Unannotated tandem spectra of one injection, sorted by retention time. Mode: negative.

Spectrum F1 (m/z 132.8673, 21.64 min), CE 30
```
132.8672 / 999
56.2507 / 34
76.0609 / 33
56.5014 / 30
```

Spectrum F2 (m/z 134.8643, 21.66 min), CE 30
```
134.8647 / 999
52.9576 / 34
119.9355 / 31
```

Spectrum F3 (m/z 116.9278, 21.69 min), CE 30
```
116.9279 / 999
99.9261 / 250
61.9666 / 39
```

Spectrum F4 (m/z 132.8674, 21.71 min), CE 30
```
132.8670 / 999
71.5941 / 35
50.3186 / 34
99.3158 / 34
59.1235 / 31
88.9763 / 31
77.2346 / 30
90.5987 / 30
```

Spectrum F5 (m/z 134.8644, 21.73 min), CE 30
```
134.8649 / 999
127.1826 / 34
69.5428 / 33
53.4954 / 28
```

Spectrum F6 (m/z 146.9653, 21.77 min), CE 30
```
61.9882 / 999
68.9959 / 106
102.9486 / 90
118.0103 / 63
58.9590 / 62
```

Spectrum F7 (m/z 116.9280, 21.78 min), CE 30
```
116.9278 / 999
99.9257 / 276
57.0185 / 36
58.0895 / 33
```

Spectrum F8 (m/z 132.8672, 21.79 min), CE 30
```
132.8673 / 999
116.0393 / 39
73.4898 / 33
61.0241 / 32
105.1564 / 30
78.1909 / 30
95.7672 / 29
77.3545 / 28
73.1226 / 28
```

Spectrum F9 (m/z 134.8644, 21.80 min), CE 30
```
134.8646 / 999
128.9647 / 37
133.2473 / 35
62.6339 / 35
82.3324 / 34
87.7518 / 32
60.4781 / 30
```

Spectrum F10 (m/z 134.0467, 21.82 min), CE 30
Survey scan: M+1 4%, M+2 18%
```
134.0465 / 999
107.0360 / 241
129.7886 / 62
66.1989 / 57
62.1073 / 51
```

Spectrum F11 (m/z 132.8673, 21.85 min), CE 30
```
132.8672 / 999
92.0943 / 30
76.3904 / 29
63.6712 / 28
64.6698 / 27
```

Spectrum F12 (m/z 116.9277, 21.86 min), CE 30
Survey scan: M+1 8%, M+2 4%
```
116.9277 / 999
99.9259 / 214
79.0042 / 40
56.0072 / 38
```

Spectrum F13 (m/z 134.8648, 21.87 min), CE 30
```
134.8649 / 999
50.0359 / 34
60.4736 / 29
87.1362 / 29
95.5726 / 29
77.5483 / 29
63.4504 / 29
64.4999 / 28
```

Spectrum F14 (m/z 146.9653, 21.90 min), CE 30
```
61.9882 / 999
102.9489 / 89
113.0023 / 65
66.0020 / 64
126.1594 / 60
68.9956 / 59
61.9445 / 58
58.9591 / 58
```

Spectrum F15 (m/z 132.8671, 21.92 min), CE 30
```
132.8670 / 999
52.5581 / 26
52.2687 / 25
```

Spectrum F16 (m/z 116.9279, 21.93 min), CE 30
```
116.9279 / 999
99.9260 / 225
87.1418 / 42
69.2694 / 40
```

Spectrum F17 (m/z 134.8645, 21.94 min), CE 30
```
134.8646 / 999
67.8572 / 33
62.0296 / 31
97.5568 / 30
94.7274 / 28
```

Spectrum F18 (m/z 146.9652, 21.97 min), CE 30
```
61.9882 / 999
102.9484 / 125
87.9252 / 76
136.1524 / 73
138.1185 / 64
```

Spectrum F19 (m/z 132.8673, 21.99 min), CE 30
```
132.8671 / 999
70.9407 / 35
65.1314 / 28
```

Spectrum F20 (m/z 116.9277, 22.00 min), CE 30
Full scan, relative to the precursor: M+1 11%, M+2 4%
```
116.9276 / 999
99.9258 / 229
79.9371 / 41
77.3659 / 40
70.5395 / 40
111.6336 / 39
50.1039 / 39
66.4626 / 36
72.6734 / 32
```

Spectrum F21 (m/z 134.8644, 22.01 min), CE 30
```
134.8646 / 999
88.0865 / 28
```

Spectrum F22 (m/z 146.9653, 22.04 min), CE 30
```
61.9882 / 999
68.9958 / 74
87.9250 / 59
```

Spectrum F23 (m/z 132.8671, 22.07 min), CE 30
```
132.8671 / 999
61.1065 / 36
60.9211 / 34
111.4423 / 33
```

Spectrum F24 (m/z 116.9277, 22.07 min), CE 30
```
116.9280 / 999
99.9259 / 244
55.8227 / 34
88.7885 / 32
```

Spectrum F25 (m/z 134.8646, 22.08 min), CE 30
```
134.8645 / 999
128.3774 / 29
```

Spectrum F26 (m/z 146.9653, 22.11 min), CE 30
```
61.9882 / 999
102.9485 / 113
123.9472 / 83
```

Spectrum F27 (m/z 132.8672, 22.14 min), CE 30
```
132.8673 / 999
100.9650 / 36
85.1213 / 36
71.1558 / 29
59.1163 / 27
```

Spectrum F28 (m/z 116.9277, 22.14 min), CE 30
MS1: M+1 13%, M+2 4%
```
116.9280 / 999
99.9260 / 252
92.7281 / 45
51.9287 / 37
```

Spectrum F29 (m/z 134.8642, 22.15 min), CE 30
```
134.8644 / 999
86.0812 / 32
86.3079 / 31
```

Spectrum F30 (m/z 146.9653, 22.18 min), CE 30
```
61.9882 / 999
102.9491 / 96
55.0213 / 74
53.9088 / 70
141.1194 / 66
```

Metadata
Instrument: Thermo Q Exactive HF hybrid Orbitrap
Run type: pooled QC
Sample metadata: chromatography: HILIC; XBridge BEH Amide (100 x 2.1mm,2.5um); material: HEK cells
Data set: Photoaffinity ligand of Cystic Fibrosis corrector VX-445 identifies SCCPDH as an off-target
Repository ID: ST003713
